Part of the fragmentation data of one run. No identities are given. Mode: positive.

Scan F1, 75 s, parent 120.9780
# m/z,Intensity
84.9606,1.00
85.0112,0.04
102.9698,0.30
120.9808,0.37

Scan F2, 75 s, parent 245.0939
# m/z,Intensity
160.0287,0.03
204.9789,0.09
209.0677,0.05
217.0019,0.08
227.0441,0.07
238.9611,0.10
245.0964,1.00

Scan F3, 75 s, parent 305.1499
# m/z,Intensity
111.0539,0.58
113.0676,1.00
169.0197,0.44
170.0552,0.59
173.0511,0.51
209.0799,0.77
216.0950,0.84
219.0546,0.79
229.0752,0.69
232.0825,0.77
266.9594,0.57
267.2087,0.50
303.0917,0.68
303.1533,0.41

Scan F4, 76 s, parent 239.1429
# m/z,Intensity
89.0578,0.10
120.0762,0.04
133.0864,0.17
157.0830,0.09
163.0700,0.10
177.1026,0.15
178.1135,0.11
195.1198,0.10
202.9214,0.09
205.1208,0.11
208.1016,0.13
209.0625,0.08
210.9012,0.05
214.9396,0.10
220.0586,0.11
223.1194,0.15
236.9481,0.11
239.1466,1.00

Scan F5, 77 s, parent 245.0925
# m/z,Intensity
185.0707,0.34
205.0996,1.00
216.9664,0.42
216.9973,0.48
227.0317,0.54
228.9604,0.41
229.1183,0.46

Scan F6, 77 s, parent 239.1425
# m/z,Intensity
89.0628,0.35
111.0801,0.05
133.0815,0.43
152.0308,0.04
177.1056,0.03
178.0872,0.23
193.0365,0.14
196.1265,0.16
220.0555,0.16
239.1455,1.00

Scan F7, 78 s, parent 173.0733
# m/z,Intensity
133.9754,0.14
143.9977,0.14
154.0605,0.38
154.9890,0.13
173.0762,1.00

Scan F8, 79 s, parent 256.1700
# m/z,Intensity
133.0842,0.14
154.0389,0.06
157.0783,0.07
162.0120,0.05
239.1467,1.00
240.1505,0.16

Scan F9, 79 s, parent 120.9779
# m/z,Intensity
84.9582,1.00
88.9781,0.04
90.8662,0.04
91.1225,0.04
102.9680,0.38
120.9798,0.67

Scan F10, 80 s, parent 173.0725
# m/z,Intensity
132.0442,0.15
138.9676,0.12
145.9496,0.11
153.9476,0.12
154.0556,0.16
155.1404,0.10
170.0594,0.18
173.0761,1.00

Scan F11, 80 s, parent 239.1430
# m/z,Intensity
89.0585,1.00
91.0634,0.13
116.9824,0.14
133.0845,0.95
151.0943,0.24
177.1120,0.25
181.0904,0.06
195.1189,0.28
210.0148,0.05
220.9935,0.09

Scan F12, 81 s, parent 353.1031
# m/z,Intensity
205.0983,0.08
219.0538,0.10
237.0594,0.13
263.0774,0.08
307.1056,1.00
307.1405,0.07
308.1067,0.09

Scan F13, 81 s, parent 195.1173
# m/z,Intensity
90.0672,0.18
105.0711,0.17
107.0671,0.16
107.0857,0.16
133.0821,0.14
135.0471,0.18
137.0364,0.20
154.0960,0.18
158.9677,0.60
171.9592,0.22
173.9403,0.13
176.9794,1.00
177.0280,0.21
179.0862,0.28
195.1204,0.39

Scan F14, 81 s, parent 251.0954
# m/z,Intensity
117.0910,0.11
118.0782,0.07
139.0202,0.15
139.0473,0.08
165.0336,0.09
191.9434,0.12
201.9454,0.19
205.0774,0.11
216.9408,0.18
223.0754,0.11
229.9989,0.13
234.9508,1.00
251.0981,0.88

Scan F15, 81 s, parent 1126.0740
# m/z,Intensity
132.0761,0.11
159.0948,0.07
188.0676,1.00
188.0966,0.11
189.0745,0.16
190.0284,0.04
205.0973,0.81
206.0951,0.14
544.9409,0.09
747.8883,0.08
791.0004,0.05
883.9426,0.09
922.0076,0.36
922.0505,0.23
922.4617,0.06
923.0150,0.21
924.0323,0.09
935.8533,0.06
969.1340,0.07
986.7189,0.06

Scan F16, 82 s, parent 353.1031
# m/z,Intensity
157.0863,0.07
174.9825,0.05
175.0211,0.05
189.0446,0.07
207.0542,0.04
212.1062,0.06
215.0201,0.06
216.0177,0.06
237.0607,0.15
239.1461,0.04
263.0778,0.24
281.0237,0.05
281.0865,0.04
285.0549,0.04
305.0111,0.08
307.0615,0.06
307.1051,1.00
308.1100,0.24
308.1446,0.06
308.9235,0.05
309.1343,0.08
314.8769,0.05
326.9222,0.05
330.8946,0.05
351.2787,0.04

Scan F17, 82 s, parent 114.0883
# m/z,Intensity
96.0446,0.10
108.9587,0.08
114.0906,1.00

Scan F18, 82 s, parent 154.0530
# m/z,Intensity
106.9899,0.07
132.0438,0.22
132.1349,0.09
136.0716,0.11
137.0077,0.04
137.0723,0.04
144.0202,0.08
145.0490,0.09
154.0545,1.00

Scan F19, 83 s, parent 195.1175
# m/z,Intensity
89.0570,0.10
140.9580,0.11
151.0921,0.14
154.0853,0.13
158.9671,0.02
167.0012,0.14
176.9750,0.45
177.0366,0.19
177.1140,0.13
177.9744,0.08
179.0997,0.15
188.9736,0.22
191.0624,0.13
193.0929,0.09
195.1152,1.00

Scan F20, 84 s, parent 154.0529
# m/z,Intensity
100.9924,0.15
125.0037,0.09
127.0040,0.13
128.0396,0.04
132.0445,0.59
139.0533,0.18
154.0559,1.00

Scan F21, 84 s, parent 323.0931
# m/z,Intensity
145.0132,0.05
189.0413,0.05
207.0531,0.24
233.0687,0.18
251.0797,0.13
277.0945,1.00
277.1697,0.06
278.0934,0.06
281.0966,0.04
295.1025,0.29
303.8973,0.05
323.0977,0.16

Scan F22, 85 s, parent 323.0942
# m/z,Intensity
130.1188,0.05
169.0430,0.05
175.9706,0.05
189.0432,0.14
207.0519,0.14
233.0668,0.08
234.0847,0.06
251.0810,0.28
276.9346,0.05
277.0962,1.00
277.1621,0.05
278.0998,0.18
295.1049,0.24
303.0854,0.07

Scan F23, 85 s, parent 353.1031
# m/z,Intensity
175.0232,0.07
193.0386,0.07
219.0543,0.17
227.2046,0.04
237.0605,0.07
263.0779,0.18
264.0789,0.05
307.1031,1.00
308.1063,0.11
324.9245,0.04
330.9253,0.04

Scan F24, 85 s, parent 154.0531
# m/z,Intensity
94.0149,1.00
95.0825,0.61
98.9733,0.97
100.9898,0.92
124.9999,0.80
127.0019,0.97
135.9420,0.80
137.0105,0.57
137.9490,0.86

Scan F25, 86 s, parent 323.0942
# m/z,Intensity
189.0433,0.10
207.0510,0.15
233.0700,0.13
251.0795,0.15
277.0941,1.00
278.0953,0.10
295.1033,0.17

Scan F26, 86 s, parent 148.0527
# m/z,Intensity
113.0358,1.00
126.0473,0.50
126.9914,0.05
136.9437,0.09
148.0560,0.07

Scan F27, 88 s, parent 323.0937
# m/z,Intensity
207.0506,0.10
231.0528,0.05
233.0703,0.10
234.0742,0.05
251.0818,0.13
277.0934,1.00
278.0989,0.09
295.1039,0.26
296.1155,0.05

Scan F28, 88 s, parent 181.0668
# m/z,Intensity
129.9747,0.13
132.0445,0.11
139.9595,0.08
145.9288,0.12
148.0544,0.14
157.9706,0.17
159.9682,0.13
162.0045,0.11
175.9823,0.10
181.0704,1.00

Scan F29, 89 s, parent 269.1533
# m/z,Intensity
89.0576,0.48
89.0770,0.41
101.0568,1.00
107.0720,0.47
121.0879,0.20
133.0866,0.58
145.0791,0.54
154.1006,0.26
155.1098,0.08
157.0544,0.37
157.0781,0.31
158.0894,0.36
163.0908,0.30
181.1032,0.08
189.1159,0.37
198.9247,0.26
207.1216,0.41
208.1230,0.15
223.1237,0.31
225.1353,0.36
229.1199,0.25
233.9316,0.39
234.9554,0.23
239.1497,0.30
248.9908,0.26
249.2164,0.43
251.1014,0.71
252.9552,0.38

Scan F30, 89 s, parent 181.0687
# m/z,Intensity
84.9607,0.19
97.9656,0.16
117.9301,0.05
124.0484,0.11
136.0769,0.07
141.9604,0.13
159.9693,0.09
177.9803,0.17
181.0719,1.00

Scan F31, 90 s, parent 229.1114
# m/z,Intensity
95.0838,0.09
95.1019,0.02
116.0688,0.48
118.0829,0.23
118.1009,0.10
123.1050,0.12
130.0473,0.06
138.0908,0.08
140.1035,0.07
145.9557,0.05
169.0817,0.07
183.1077,0.48
186.0746,0.10
229.1139,1.00

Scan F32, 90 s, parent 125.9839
# m/z,Intensity
87.0212,0.13
99.0048,0.29
114.0409,1.00

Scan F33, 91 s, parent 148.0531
# m/z,Intensity
84.9582,0.41
87.0338,0.30
114.0435,1.00
118.9994,0.33
126.0422,0.75
139.0440,0.66
140.0499,0.61
143.9806,0.43
148.0542,0.93

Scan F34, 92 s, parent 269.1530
# m/z,Intensity
89.0605,0.22
101.0595,1.00
108.0739,0.24
133.0824,0.16
145.0886,0.38
151.1148,0.15
157.0885,0.44
163.0980,0.22
181.1055,0.17
183.1097,0.22
191.0632,0.24
207.1259,0.30
216.9400,0.14
224.0241,0.20
233.0833,0.21
234.9522,0.35
250.1524,0.42
251.0965,0.18
252.9614,0.19
252.9852,0.18
258.7690,0.05
265.1475,0.26

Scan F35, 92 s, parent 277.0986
# m/z,Intensity
99.0570,0.19
132.0781,0.17
182.9097,0.10
194.9052,0.08
217.0093,0.09
229.9933,0.02
234.9545,0.18
235.0960,0.13
237.0697,0.18
252.9582,0.14
255.9826,0.07
257.9645,0.37
259.1073,0.08
259.1778,0.14
261.0824,0.12
264.1297,0.11
277.1027,1.00

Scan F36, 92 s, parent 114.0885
# m/z,Intensity
114.0901,1.00

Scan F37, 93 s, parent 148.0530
# m/z,Intensity
96.0332,0.30
112.9464,0.25
131.0692,0.32
139.0516,1.00

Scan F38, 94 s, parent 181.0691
# m/z,Intensity
116.9880,0.13
117.0365,0.20
123.0364,0.12
124.0481,0.08
129.9767,0.16
135.9452,0.16
145.9253,0.11
159.9663,0.20
159.9882,0.10
164.0047,0.13
177.9736,0.13
181.0709,1.00

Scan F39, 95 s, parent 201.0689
# m/z,Intensity
143.0291,0.88
185.0238,1.00

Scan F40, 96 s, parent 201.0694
# m/z,Intensity
139.9921,0.06
149.1351,0.10
159.9908,0.06
181.9827,0.05
183.9819,0.11
194.9936,0.08
201.0709,1.00

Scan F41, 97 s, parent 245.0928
# m/z,Intensity
88.9295,1.00
166.0614,0.94
180.9416,0.29

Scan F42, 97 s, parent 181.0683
# m/z,Intensity
88.9492,0.03
106.9448,0.06
127.0304,0.08
136.0699,0.06
139.9591,0.06
141.9475,0.06
145.9279,0.02
156.1465,0.01
158.9731,0.08
159.9660,0.28
163.0462,0.05
172.1000,0.07
175.9890,0.06
177.9768,0.06
181.0696,1.00

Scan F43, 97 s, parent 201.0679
# m/z,Intensity
140.9541,0.53
165.0082,0.89
174.9819,0.95
176.9603,0.78
176.9911,1.00
178.9773,0.62
184.9740,0.40

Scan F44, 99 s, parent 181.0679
# m/z,Intensity
99.9623,0.06
103.0767,0.08
124.0431,0.09
138.9911,0.09
139.0511,0.15
141.9650,0.09
142.0610,0.09
159.9063,0.07
159.9634,0.05
177.9813,0.12
181.0710,1.00

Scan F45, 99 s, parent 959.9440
# m/z,Intensity
231.7357,0.14
568.7573,1.00
622.6887,0.48
650.2658,0.12
693.9329,0.39
738.8940,0.38
757.2142,0.41
810.8428,0.38
873.4825,0.79

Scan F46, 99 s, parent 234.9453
# m/z,Intensity
145.0168,0.83
163.0238,0.21
191.0567,0.68
209.0289,0.70
215.0271,0.71
225.0694,1.00

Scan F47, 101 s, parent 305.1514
# m/z,Intensity
120.0851,0.81
143.1198,0.76
213.9240,0.85
216.8908,0.81
217.0762,0.84
257.0672,0.65
257.1414,0.23
257.2162,0.31
261.1092,0.64
269.9141,0.91
277.0532,0.66
284.9037,1.00
286.9333,0.60

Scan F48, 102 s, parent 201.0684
# m/z,Intensity
90.9464,0.99
99.0789,0.91
130.0471,0.55
145.0332,0.68
156.0071,0.75
156.1006,0.52
166.9637,1.00
177.0143,0.77
181.9815,0.88
182.9843,0.44
184.9710,0.49

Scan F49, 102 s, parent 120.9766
# m/z,Intensity
84.9588,1.00
88.0151,0.17
97.0267,0.04
102.9672,0.26
103.0083,0.06
104.0067,0.16
120.9785,0.53

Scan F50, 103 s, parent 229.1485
# m/z,Intensity
86.0980,0.23
95.0847,1.00
116.0676,0.89
123.0796,0.23
140.1052,0.31
158.1039,0.24
167.0454,0.22
175.1299,0.18
211.9925,0.14
215.0283,0.21

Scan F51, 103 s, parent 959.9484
# m/z,Intensity
267.0880,0.55
455.5409,0.57
480.4797,1.00
565.9894,0.64
593.0933,0.30
705.6313,0.22
711.8212,0.39
718.1820,0.67
745.9283,0.31
760.4172,0.14
782.8776,0.57
864.5918,0.54
882.7385,0.83
949.0159,0.21

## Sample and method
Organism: Homo sapiens
MS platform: maXis
Study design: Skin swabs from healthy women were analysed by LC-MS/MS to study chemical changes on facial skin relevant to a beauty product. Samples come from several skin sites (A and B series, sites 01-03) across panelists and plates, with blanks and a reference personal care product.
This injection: extract: ethanol-water 1:1; material: facial skin swab; method: C18 reverse phase, ESI positive, maXis; clinical group: healthy
Title: Shiseido skin samples
